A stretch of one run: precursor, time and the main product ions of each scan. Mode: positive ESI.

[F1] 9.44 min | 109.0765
99.5118=555, 99.5293=117, 109.0802=999

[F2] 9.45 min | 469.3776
173.1579=159, 185.1108=133, 218.9857=80, 219.2226=180, 238.9852=168, 244.0900=123, 258.9564=150, 261.0742=175, 284.8092=173, 300.8598=140, 302.1700=114, 302.8229=192, 308.8575=145, 400.2569=130, 402.9974=128, 426.7643=111, 439.2073=111, 469.3807=999

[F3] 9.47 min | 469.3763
112.1189=70, 115.1104=81, 201.0961=75, 222.9235=60, 287.1748=219, 288.3106=19, 289.1897=28, 303.1509=140, 390.7701=29, 395.2057=78, 404.7538=98, 449.2523=50, 466.2493=85, 467.0306=47, 467.1148=57, 467.3491=47, 469.3802=999

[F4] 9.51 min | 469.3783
107.9693=87, 135.0107=112, 138.9123=62, 174.1970=12, 255.0106=70, 287.1620=73, 301.0150=49, 302.8165=35, 326.1615=78, 447.9819=55, 466.5083=97, 467.3618=29, 469.3782=999

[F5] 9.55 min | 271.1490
115.9592=388, 223.0082=382, 233.1269=508, 247.9668=797, 269.1348=355, 269.1617=382, 271.1525=999

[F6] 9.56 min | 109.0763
108.5168=134, 109.0744=999

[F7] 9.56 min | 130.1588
111.0249=51, 130.1609=999

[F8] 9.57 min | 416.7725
190.8943=588, 213.1528=999, 250.9975=739, 380.0184=445, 415.0930=218, 415.1940=773

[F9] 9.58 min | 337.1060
190.9030=62, 201.0974=62, 203.0314=115, 221.1580=72, 228.0545=55, 314.9960=107, 320.2879=71, 335.1815=20, 337.1031=999

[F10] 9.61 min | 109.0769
109.0171=235, 109.0765=999

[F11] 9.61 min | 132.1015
111.0209=440, 132.1016=999

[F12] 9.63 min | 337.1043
89.0600=55, 101.0606=79, 200.0294=34, 216.1692=103, 294.1555=24, 335.1483=57, 335.1776=74, 335.2182=109, 337.1060=999

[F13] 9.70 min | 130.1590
98.9597=102, 99.5130=199, 130.1607=999

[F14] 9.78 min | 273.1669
80.9449=90, 90.0503=113, 124.0860=265, 239.1949=220, 255.2004=107, 273.1675=999

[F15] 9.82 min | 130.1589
86.0950=154, 99.5116=85, 130.1593=999

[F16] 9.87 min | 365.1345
80.9492=131, 162.0482=240, 184.8893=195, 230.0966=232, 254.0323=305, 302.1174=230, 316.1143=278, 316.6898=88, 331.1906=208, 363.2245=289, 365.1371=999

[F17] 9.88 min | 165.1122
124.0875=160, 165.1139=999

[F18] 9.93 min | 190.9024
149.1087=573, 149.9312=999, 173.0814=400

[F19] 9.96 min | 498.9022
90.9754=218, 158.9631=194, 184.8832=41, 216.9233=62, 226.9525=999, 227.9570=57, 228.9609=37, 246.8980=66, 254.0180=51, 294.9512=87, 319.0094=59, 362.9250=94, 430.8980=69, 431.8341=37, 436.8698=57, 442.9935=65, 470.8350=56, 497.2967=49

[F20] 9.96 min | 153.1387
85.0756=33, 108.0819=67, 110.0862=67, 110.9605=86, 112.0889=85, 112.1144=92, 115.9702=66, 116.9554=73, 125.0828=54, 125.1045=68, 126.0997=75, 134.9572=89, 136.0858=113, 151.1205=92, 153.1367=999

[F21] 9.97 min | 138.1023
84.9603=776, 96.0519=71, 98.0564=138, 102.9701=999, 114.9502=106, 120.9821=584, 121.9638=107

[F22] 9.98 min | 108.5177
74.9345=115, 76.9342=69, 77.9978=122, 78.9995=105, 86.0062=193, 87.0042=567, 88.0218=225, 89.9613=214, 90.9466=435, 91.9973=59, 96.0106=147, 98.0131=999, 99.0129=125, 99.9271=63, 100.0096=471, 100.0317=156, 101.0124=214, 106.0132=516

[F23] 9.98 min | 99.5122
74.9379=220, 79.0171=272, 87.0039=146, 87.9252=101, 88.0042=655, 88.0232=573, 89.0015=116, 90.0096=76, 91.0268=167, 92.9441=74, 97.0079=999, 97.0257=428, 98.0073=119

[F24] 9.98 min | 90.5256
79.0182=247, 87.0027=26, 88.0229=999, 89.0013=56

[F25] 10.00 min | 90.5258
79.0180=999, 79.5191=207, 88.0229=803

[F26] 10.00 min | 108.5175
74.9381=160, 86.0016=217, 87.0047=999, 89.0088=217, 89.9666=217, 90.9484=194, 95.9277=199, 96.0095=375, 97.0320=426, 98.0137=592, 98.9874=69, 99.0112=379, 99.0773=39, 99.0952=81, 100.0109=222, 100.0684=95, 105.0156=308

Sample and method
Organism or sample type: Homo sapiens
Mass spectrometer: maXis
Preparation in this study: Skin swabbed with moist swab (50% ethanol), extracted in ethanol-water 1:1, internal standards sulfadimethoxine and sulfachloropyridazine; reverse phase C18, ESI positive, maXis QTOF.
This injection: extract: ethanol-water 1:1; material: facial skin swab; clinical group: healthy; method: C18 reverse phase, ESI positive, maXis
Data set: Shiseido skin samples
